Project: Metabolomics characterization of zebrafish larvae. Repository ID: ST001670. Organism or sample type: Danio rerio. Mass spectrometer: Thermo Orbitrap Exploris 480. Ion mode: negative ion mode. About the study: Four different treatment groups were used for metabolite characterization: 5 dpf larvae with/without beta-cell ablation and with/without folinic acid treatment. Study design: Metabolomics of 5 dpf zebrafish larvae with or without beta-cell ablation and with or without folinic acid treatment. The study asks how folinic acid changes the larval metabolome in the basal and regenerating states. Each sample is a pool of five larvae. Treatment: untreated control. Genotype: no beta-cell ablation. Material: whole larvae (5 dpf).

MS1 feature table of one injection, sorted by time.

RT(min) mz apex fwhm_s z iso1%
2.32 623.416 8.3e4 7 - -
2.32 290.179 6.9e4 5 - -
2.32 152.035 6.5e4 4 - -
2.33 428.184 5.1e5 7 1 23
2.33 756.611 5.0e5 12 - -
2.33 253.087 3.4e5 5 - -
2.33 332.038 3.0e5 5 - -
2.33 97.612 2.6e5 6 - -
2.33 316.122 2.5e5 5 - -
2.33 755.607 2.4e5 12 - -
2.33 448.174 2.3e5 5 - -
2.33 431.184 2.3e5 4 - -
2.33 347.997 2.2e5 5 - -
2.33 199.134 2.2e5 11 - -
2.33 146.966 2.2e5 7 - -
2.33 243.197 2.1e5 6 - -
2.33 209.118 1.5e5 5 - -
2.33 221.118 1.4e5 5 - -
2.33 97.723 1.3e5 5 - -
2.33 554.203 1.2e5 6 - -
2.33 205.160 1.1e5 7 - -
2.33 483.273 1.0e5 5 - -
2.33 167.108 9.9e4 7 - -
2.33 193.051 9.2e4 2 - -
2.33 337.238 9.1e4 9 - -
2.33 251.071 8.6e4 3 - -
2.33 305.125 8.0e4 5 - -
2.33 312.190 7.8e4 5 - -
2.33 196.134 7.6e4 4 - -
2.33 323.022 7.4e4 9 - -
2.33 252.161 7.0e4 4 - -
2.33 280.164 6.6e4 6 - -
2.33 146.908 6.6e4 8 - -
2.33 371.243 6.3e4 5 - -
2.33 444.206 5.8e4 7 - -
2.33 163.076 5.7e4 5 - -
2.34 241.145 5.3e5 9 1 20
2.34 315.254 1.2e5 6 - -
2.34 280.122 1.1e5 7 - -
2.34 188.952 1.1e5 9 - -
2.34 226.145 9.1e4 4 - -
2.34 390.195 7.5e4 21 - -
2.35 169.087 4.2e5 5 - -
2.35 120.032 2.5e5 11 - -
2.35 330.138 2.0e5 4 - -
2.35 336.149 1.9e5 6 - -
2.35 182.046 1.6e5 7 - -
2.35 155.071 1.2e5 16 - -
2.35 190.949 8.5e4 9 - -
2.35 268.155 7.9e4 7 - -
2.35 149.024 7.8e4 9 - -
2.35 475.234 6.9e4 4 - -
2.35 301.166 6.0e4 6 - -
2.35 225.113 6.0e4 7 - -
2.35 244.986 5.7e4 25 - -
2.37 444.187 5.8e5 5 1 23
2.37 852.482 5.4e5 7 1 58
2.37 249.088 3.6e5 5 - -
2.37 328.043 3.3e5 6 - -
2.37 274.112 3.2e5 3 - -
2.37 192.067 1.9e5 5 - -
2.37 509.331 1.5e5 4 - -
2.37 156.963 1.1e5 5 - -
2.37 313.147 1.1e5 9 - -
2.37 337.250 8.9e4 9 - -
2.37 158.994 8.6e4 8 - -
2.37 243.087 8.1e4 5 - -
2.37 199.098 7.1e4 9 - -
2.37 866.497 5.8e4 5 - -
2.38 300.055 3.8e5 5 - -
2.38 263.023 1.6e5 5 - -
2.38 401.218 8.1e4 8 - -
2.38 247.544 7.7e4 3 - -
2.39 177.056 1.5e5 5 - -
2.39 186.544 1.3e5 5 - -
2.39 215.346 8.5e4 9 - -
2.39 357.280 7.7e4 14 - -
2.40 180.067 6.3e5 5 1 13
2.40 216.031 3.9e5 5 - -
2.40 187.134 1.8e5 5 - -
2.40 307.264 1.7e5 15 - -
2.40 854.494 1.6e5 11 - -
2.40 479.160 1.0e5 7 - -
2.40 271.155 9.5e4 16 - -
2.40 156.060 9.4e4 3 - -
2.40 447.275 9.0e4 5 - -
2.40 429.265 8.3e4 3 - -
2.40 374.164 6.4e4 3 - -
2.40 97.836 6.2e4 5 - -
2.40 208.047 6.1e4 5 - -
2.40 185.009 5.5e4 5 - -
2.41 121.030 5.6e5 7 1 10
2.41 220.065 4.9e5 7 - -
2.41 285.207 3.8e5 10 - -
2.41 444.276 3.1e5 7 - -
2.41 241.039 2.9e5 5 - -
2.41 255.160 2.8e5 11 - -
2.41 719.466 1.7e5 13 1 47
2.41 390.222 1.3e5 10 - -
2.41 418.261 1.3e5 5 - -
2.41 400.144 1.2e5 7 - -
2.41 387.203 9.8e4 8 - -
2.41 547.294 9.8e4 4 - -
2.41 243.160 9.3e4 5 - -
2.41 225.025 9.1e4 5 - -
2.41 178.051 9.0e4 7 - -
2.41 136.017 8.5e4 6 - -
2.41 169.048 7.5e4 3 - -
2.41 182.119 7.3e4 3 - -
2.41 210.552 6.8e4 4 - -
2.41 287.187 6.6e4 10 - -
2.41 285.134 6.1e4 14 - -
2.41 243.036 5.8e4 4 - -
2.42 144.045 3.9e5 5 - -
2.42 417.228 2.9e5 5 1 21
2.42 306.138 2.4e5 9 - -
2.42 364.180 2.2e5 8 1 21
2.42 397.187 1.8e5 5 - -
2.42 420.115 1.4e5 5 - -
2.42 378.195 1.4e5 5 - -
2.42 318.174 1.3e5 5 - -
2.42 334.133 1.2e5 5 - -
2.42 785.637 1.1e5 13 - -
2.42 229.181 1.0e5 7 - -
2.42 181.051 9.3e4 16 - -
2.42 270.252 8.1e4 10 - -
2.42 165.056 6.7e4 8 - -
2.42 438.198 6.3e4 4 - -
2.42 253.108 6.1e4 6 - -
2.42 135.044 6.0e4 7 - -
2.43 318.022 3.3e5 5 - -
2.43 164.035 6.9e4 5 - -
2.43 253.075 6.4e4 7 - -
2.44 127.001 5.5e5 5 - -
2.44 95.025 2.8e5 30 - -
2.44 503.208 2.1e5 6 1 40
2.44 150.002 2.0e5 5 - -
2.44 354.059 1.9e5 5 - -
2.44 830.497 1.7e5 7 1 57
2.44 240.045 1.1e5 4 - -
2.44 223.077 1.0e5 5 - -
2.44 286.211 8.1e4 8 - -
2.44 561.380 7.5e4 3 - -
2.44 209.082 7.1e4 4 - -
2.44 349.275 6.8e4 10 - -
2.44 197.082 6.5e4 5 - -
2.44 114.935 6.1e4 16 - -
2.44 125.900 5.8e4 4 - -
2.46 375.202 5.8e5 7 1 22
2.46 308.154 5.5e5 7 1 19
2.46 133.992 4.7e5 6 - -
2.46 154.991 3.8e5 5 - -
2.46 269.249 3.7e5 19 - -
2.46 146.025 3.6e5 5 - -
2.46 231.008 2.4e5 5 - -
2.46 206.155 1.3e5 4 - -
2.46 156.987 1.1e5 5 - -
2.46 333.207 1.1e5 20 - -
2.46 201.113 1.0e5 7 - -
2.46 444.080 1.0e5 3 - -
2.46 77.015 7.5e4 10 - -
2.47 278.107 9.1e4 10 - -
2.47 357.222 7.0e4 5 - -
2.47 284.035 5.7e4 9 - -
2.48 422.076 2.7e5 5 - -
2.48 425.182 1.8e5 5 - -
2.48 250.959 1.6e5 5 - -
2.48 396.275 1.5e5 8 - -
2.48 270.208 1.4e5 5 - -
2.48 279.042 1.2e5 4 - -
2.48 395.208 1.0e5 4 - -
2.48 281.097 1.0e5 5 - -
2.48 363.203 9.2e4 5 - -
2.48 254.096 7.0e4 3 - -
2.48 150.042 6.7e4 3 - -
2.48 273.171 6.5e4 5 - -
2.48 364.996 5.6e4 4 - -
2.49 136.892 4.5e5 9 - -
2.49 407.274 4.2e5 5 1 23
2.49 255.081 3.4e5 7 - -
2.49 281.060 2.9e5 5 - -
2.49 362.164 2.4e5 5 - -
2.49 498.289 2.3e5 6 - -
2.49 433.289 2.3e5 5 1 36
2.49 118.043 2.0e5 7 - -
2.49 129.092 1.1e5 3 - -
2.49 489.193 8.1e4 5 - -
2.49 174.982 6.9e4 13 - -
2.49 519.202 6.6e4 5 - -
2.50 215.165 2.5e5 5 - -
2.50 92.051 2.4e5 5 - -
2.50 272.060 2.2e5 5 - -
2.50 780.482 2.0e5 7 1 53
2.50 505.187 1.4e5 4 - -
2.50 373.187 1.1e5 9 - -
2.50 198.034 1.0e5 7 - -
2.50 770.626 1.0e5 8 - -
2.50 179.038 5.5e4 14 - -
2.51 152.030 4.7e5 7 - -
2.51 435.305 4.3e5 7 1 42
2.51 772.633 2.5e5 12 - -
2.51 302.070 2.1e5 5 - -
2.51 790.503 1.7e5 5 1 49
2.51 211.055 1.6e5 6 - -
2.51 343.213 1.6e5 8 - -
2.51 409.236 1.5e5 5 - -
2.51 360.148 1.4e5 5 - -
2.51 257.139 1.4e5 7 - -
2.51 89.612 1.2e5 4 - -
2.51 867.500 1.2e5 5 - -
2.51 103.015 1.2e5 43 - -
2.51 149.994 6.5e4 18 - -
2.51 89.723 6.5e4 5 - -
2.51 255.224 6.3e4 3 - -
2.51 287.223 6.0e4 14 - -
2.52 211.098 3.8e5 5 - -
2.52 173.118 2.3e5 6 - -
2.52 168.103 2.0e5 5 - -
2.52 317.161 1.6e5 7 - -
2.52 230.983 1.1e5 3 - -
2.52 167.108 9.0e4 10 - -
2.52 199.007 6.5e4 11 - -
2.53 271.191 2.7e5 5 - -
2.53 288.127 8.9e4 5 - -
2.53 421.038 8.5e4 4 - -
2.53 306.102 8.0e4 10 - -
2.53 283.155 8.0e4 14 - -
2.53 425.167 7.1e4 3 - -
2.53 95.056 6.5e4 5 - -
2.53 405.178 6.0e4 4 - -
2.55 115.040 6.1e5 2 1 10
2.55 356.074 3.7e5 5 - -
2.55 221.039 1.6e5 3 - -
2.55 329.176 1.1e5 5 - -
2.55 96.960 1.0e5 7 - -
2.55 100.934 7.1e4 26 - -
2.55 408.178 7.0e4 5 - -
2.55 243.079 6.5e4 5 - -
2.55 185.033 5.9e4 11 - -
2.56 362.172 2.4e5 4 - -
2.56 259.155 1.0e5 8 - -
2.56 382.572 7.8e4 4 - -
2.56 202.089 5.5e4 10 - -
2.57 292.122 3.2e5 9 - -
2.57 97.948 2.0e5 5 - -
2.57 771.630 1.3e5 14 - -
2.57 95.057 9.7e4 5 - -
2.57 98.059 8.9e4 4 - -
2.57 368.175 7.7e4 9 - -
2.57 313.078 6.2e4 13 - -
2.57 410.219 5.5e4 3 - -
2.58 262.076 5.0e5 5 1 12
2.58 309.171 4.5e5 5 1 17
2.58 269.082 2.6e5 5 1 18
2.58 120.057 2.0e5 5 - -
2.58 267.081 9.6e4 4 - -
2.58 317.091 8.7e4 5 - -
2.58 258.992 7.8e4 7 - -
2.58 273.007 7.4e4 5 - -
2.58 236.105 7.4e4 5 - -
2.58 275.165 7.1e4 5 - -
2.58 338.128 6.4e4 4 - -
2.59 372.276 2.2e5 9 - -
2.59 151.023 7.3e4 4 - -
2.59 161.489 6.5e4 5 - -
2.59 136.991 6.0e4 6 - -
2.60 88.004 4.4e5 18 - -
2.60 398.076 3.5e5 5 - -
2.60 97.948 1.3e5 3 - -
2.60 134.865 9.6e4 14 - -
2.60 256.192 9.1e4 5 - -
2.60 446.201 5.9e4 10 - -
2.61 89.024 5.1e5 3 - -
2.61 869.517 4.9e5 7 1 57
2.61 820.513 3.7e5 12 1 58
2.61 397.187 2.2e5 5 1 23
2.61 238.076 1.8e5 6 - -
2.61 225.796 1.7e5 5 - -
2.61 239.966 1.5e5 7 - -
2.61 98.171 1.4e5 4 - -
2.61 398.291 1.4e5 10 - -
2.61 132.868 1.3e5 12 - -
2.61 297.280 1.2e5 15 - -
2.61 273.065 1.2e5 5 - -
2.61 209.045 1.1e5 6 - -
2.61 758.498 8.9e4 7 - -
2.61 216.830 8.8e4 5 - -
2.61 241.964 8.8e4 3 - -
2.61 831.502 7.9e4 8 - -
2.61 775.561 6.3e4 4 - -
2.61 237.090 6.2e4 3 - -
2.61 203.544 5.6e4 4 - -
2.63 202.546 6.2e5 5 2 22
2.63 446.096 4.4e5 5 1 25
2.63 375.039 3.9e5 5 1 22
2.63 123.902 3.7e5 9 - -
2.63 213.113 3.1e5 5 - -
2.63 239.060 3.0e5 5 - -
2.63 223.798 2.7e5 6 - -
2.63 201.150 2.5e5 5 - -
2.63 125.900 2.0e5 7 - -
2.63 221.800 1.9e5 5 - -
2.63 867.540 1.4e5 7 1 38
2.63 164.047 1.4e5 5 - -
2.63 115.076 1.3e5 6 - -
2.63 454.102 1.3e5 5 - -
2.63 545.279 1.2e5 4 1 23
2.63 406.100 1.2e5 5 - -
2.63 896.537 1.2e5 8 - -
2.63 116.934 1.1e5 23 - -
2.63 159.030 1.1e5 5 - -
2.63 122.976 9.4e4 22 - -
2.63 195.066 7.7e4 5 - -
2.63 195.078 6.4e4 5 - -
2.63 175.025 5.9e4 9 - -
2.63 127.897 5.8e4 6 - -
2.64 117.019 5.7e5 9 - -
2.64 114.936 2.9e5 15 - -
2.64 786.649 2.2e5 16 - -
2.64 214.833 1.8e5 5 - -
2.64 212.835 1.7e5 5 - -
2.64 181.062 1.1e5 4 - -
2.64 188.065 8.3e4 5 - -
2.64 373.279 6.6e4 9 - -
2.64 121.016 6.6e4 18 - -
2.65 257.176 4.5e5 5 1 14
2.65 227.129 2.3e5 19 - -
2.65 809.515 2.2e5 15 - -
2.65 185.118 1.7e5 18 - -
2.65 71.014 1.4e5 8 - -
2.65 98.283 1.3e5 4 - -
2.65 92.726 1.3e5 5 - -
2.65 289.129 7.0e4 3 - -
2.65 509.331 6.2e4 8 - -
2.65 203.869 5.6e4 15 - -
2.65 218.013 5.5e4 4 - -
2.66 385.065 3.9e5 4 1 14
2.66 178.815 3.6e5 4 - -
2.66 161.009 3.1e5 9 - -
2.66 98.172 3.1e5 7 - -
2.66 267.748 2.8e5 3 - -
2.66 126.031 2.3e5 8 - -
2.66 269.746 2.1e5 5 - -
2.66 176.817 2.0e5 3 - -
2.66 895.533 1.9e5 8 - -
2.66 180.813 1.6e5 3 - -
2.66 350.164 1.6e5 5 - -
2.66 245.139 1.5e5 5 - -
2.66 145.087 1.1e5 14 - -
2.66 265.750 1.1e5 3 - -
2.66 359.171 1.1e5 6 - -
2.66 338.164 9.4e4 5 - -
2.66 822.525 7.3e4 21 - -
2.66 404.092 7.1e4 5 - -
2.66 312.987 6.8e4 7 - -
2.66 171.139 6.7e4 7 - -
2.66 846.528 6.3e4 12 - -
2.66 535.197 5.7e4 7 - -
2.66 271.744 5.5e4 3 - -
2.67 313.696 4.1e5 9 - -
2.67 170.057 3.6e5 5 - -
2.67 454.329 2.5e5 5 1 21
2.67 748.523 1.8e5 16 1 32
2.67 375.112 1.5e5 3 - -
2.67 185.013 1.1e5 3 - -
2.67 206.034 1.1e5 5 - -
2.67 427.176 9.0e4 4 - -
2.67 187.061 7.5e4 5 - -
2.67 290.197 7.4e4 4 - -
2.67 140.047 6.9e4 4 - -
2.67 208.031 5.6e4 3 - -
2.67 231.992 5.5e4 3 - -
2.68 287.198 1.3e5 4 - -
2.68 252.091 1.2e5 6 - -
2.68 103.015 1.0e5 28 - -
2.68 172.958 9.1e4 7 - -
2.68 217.058 8.0e4 5 - -
2.69 222.017 3.3e5 5 - -
2.69 229.108 2.8e5 5 1 17
2.69 315.181 2.8e5 5 - -
2.69 226.761 2.4e5 7 - -
2.69 200.002 2.3e5 5 - -
2.69 251.981 1.5e5 5 - -
2.69 427.097 1.2e5 4 - -
2.69 290.143 1.2e5 5 - -
2.69 225.017 1.2e5 5 - -
2.69 348.149 9.3e4 5 - -
2.69 429.095 8.8e4 5 - -
2.69 232.958 8.6e4 4 - -
2.69 230.960 7.8e4 4 - -
2.69 176.850 6.4e4 4 - -
2.70 859.532 5.4e5 10 1 64
2.70 171.848 5.2e5 9 - -
2.70 747.519 3.8e5 16 - -
2.70 258.782 3.4e5 11 - -
2.70 787.652 3.4e5 14 - -
2.70 159.103 2.9e5 5 - -
2.70 391.286 1.8e5 5 1 34
2.70 333.192 1.6e5 7 - -
2.70 871.531 1.6e5 14 1 41
